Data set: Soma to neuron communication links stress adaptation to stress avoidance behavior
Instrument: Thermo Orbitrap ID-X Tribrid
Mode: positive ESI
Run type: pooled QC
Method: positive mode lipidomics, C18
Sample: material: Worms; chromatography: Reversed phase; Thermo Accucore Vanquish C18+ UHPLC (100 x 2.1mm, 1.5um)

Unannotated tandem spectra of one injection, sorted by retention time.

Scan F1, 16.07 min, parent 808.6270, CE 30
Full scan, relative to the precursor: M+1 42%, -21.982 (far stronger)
89.9595 1
140.0682 1
184.0725 3
265.1594 1
470.3109 1
561.3970 1
808.6264 100

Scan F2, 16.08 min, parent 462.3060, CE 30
57.0699 63
59.0603 62
69.0697 90
83.0851 58
88.1122 97
97.1011 100
111.1164 66
115.0748 49
214.8488 43

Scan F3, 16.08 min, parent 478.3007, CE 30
59.0604 10
88.1119 100
125.0590 8
152.1336 10

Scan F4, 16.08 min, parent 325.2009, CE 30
95.0857 100
184.9819 87
198.9339 74
275.8856 77

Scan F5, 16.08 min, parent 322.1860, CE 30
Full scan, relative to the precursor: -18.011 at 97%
59.3773 100
94.7204 90
97.5475 89
312.9960 93

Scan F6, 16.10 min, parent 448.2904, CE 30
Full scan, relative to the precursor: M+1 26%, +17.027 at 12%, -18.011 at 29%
72.9436 43
88.1119 100
314.1751 51
348.8343 46

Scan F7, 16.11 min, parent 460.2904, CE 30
52.9102 34
88.1117 83
93.0261 37
97.0644 41
102.1274 56
113.1219 39
119.0855 52
159.0658 100
383.3118 62

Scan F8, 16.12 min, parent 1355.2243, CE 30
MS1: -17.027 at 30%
173.0802 100
179.1778 19
213.0338 22

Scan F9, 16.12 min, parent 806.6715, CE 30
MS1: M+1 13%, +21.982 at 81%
86.0962 4
125.0000 3
184.0732 100
185.0766 30
186.0777 18

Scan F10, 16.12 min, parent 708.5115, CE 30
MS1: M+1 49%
187.9344 14
240.8405 11
439.2070 13
495.2662 100
496.2673 16
551.3276 86
552.3244 14
607.3927 79
663.4532 33

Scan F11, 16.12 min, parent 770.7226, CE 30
102.1276 8
238.2530 18
239.2560 17
240.2602 4
250.2528 100
251.2561 90
252.2595 28
268.2625 6
269.2676 7
270.2695 3
357.3558 3
578.5786 6
588.5701 4
589.5731 12
590.5791 28
591.5858 7
592.5910 11
608.5897 6

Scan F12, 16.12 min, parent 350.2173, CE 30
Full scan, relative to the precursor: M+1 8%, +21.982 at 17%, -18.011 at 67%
123.9400 85
165.1155 100
226.0128 84
306.7545 88

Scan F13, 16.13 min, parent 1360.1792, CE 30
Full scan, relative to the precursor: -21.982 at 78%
204.8146 8
691.5856 100
692.5886 98
1017.0928 8

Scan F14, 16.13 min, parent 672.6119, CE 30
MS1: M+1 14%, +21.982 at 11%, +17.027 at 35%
83.0489 39
89.0595 70
113.0595 100
133.0856 84
177.1121 42
618.9680 33
623.7459 35

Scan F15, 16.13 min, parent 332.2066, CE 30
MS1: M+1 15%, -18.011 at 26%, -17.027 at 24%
51.6207 82
71.0564 100
164.2010 95
185.3467 88
326.5816 91

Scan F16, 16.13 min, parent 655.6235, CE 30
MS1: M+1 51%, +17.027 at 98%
69.1858 82
72.3427 100
78.5888 84
114.7784 88
139.3929 90
393.0338 99
426.3586 95

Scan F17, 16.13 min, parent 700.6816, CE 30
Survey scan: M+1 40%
78.8791 82
302.9086 91
677.9631 100

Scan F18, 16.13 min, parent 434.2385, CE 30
56.6505 47
67.3588 47
73.0418 42
88.1120 100
95.2463 42
99.4873 46
131.5556 44
147.8682 46

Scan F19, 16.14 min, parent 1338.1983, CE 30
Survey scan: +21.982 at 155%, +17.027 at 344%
169.8400 78
173.0804 99
191.0909 85
397.4626 75
580.9012 100
664.6427 88

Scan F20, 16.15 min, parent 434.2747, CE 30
88.1121 100
97.7795 53
120.7090 46

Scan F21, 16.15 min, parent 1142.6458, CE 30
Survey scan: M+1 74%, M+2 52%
119.0853 100
481.1177 10
613.3034 24
695.3890 15

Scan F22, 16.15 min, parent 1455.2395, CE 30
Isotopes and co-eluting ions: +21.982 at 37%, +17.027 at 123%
152.2800 87
184.9360 88
1369.5229 100

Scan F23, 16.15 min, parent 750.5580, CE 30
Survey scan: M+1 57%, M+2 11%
88.1120 100
91.0047 4
94.9509 5
142.9450 6
184.0733 6
222.0171 5
250.2549 6
646.5593 5

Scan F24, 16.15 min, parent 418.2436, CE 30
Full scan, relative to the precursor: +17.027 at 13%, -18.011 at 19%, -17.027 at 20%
76.0741 80
77.9316 62
88.1119 100
105.9006 94

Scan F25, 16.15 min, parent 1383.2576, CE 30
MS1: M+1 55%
211.8499 77
325.2752 100

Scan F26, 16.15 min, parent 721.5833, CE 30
85.1011 94
121.4224 44
125.2711 39
129.6067 39
259.5136 40
579.5605 45
580.5649 100

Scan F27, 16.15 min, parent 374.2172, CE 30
56.4052 41
88.1120 100
95.2193 44
95.4457 46
117.2085 40
140.3522 43
145.8058 40

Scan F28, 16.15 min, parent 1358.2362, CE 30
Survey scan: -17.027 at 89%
141.9668 75
176.1951 81
520.3023 100
528.8105 89

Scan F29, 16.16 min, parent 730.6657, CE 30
250.2528 43
300.0171 25
572.5793 78
589.5603 100
590.5748 51

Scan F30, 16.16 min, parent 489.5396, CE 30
52.1637 40
54.2222 43
59.0603 100
88.1120 69
120.7576 49
174.2158 41
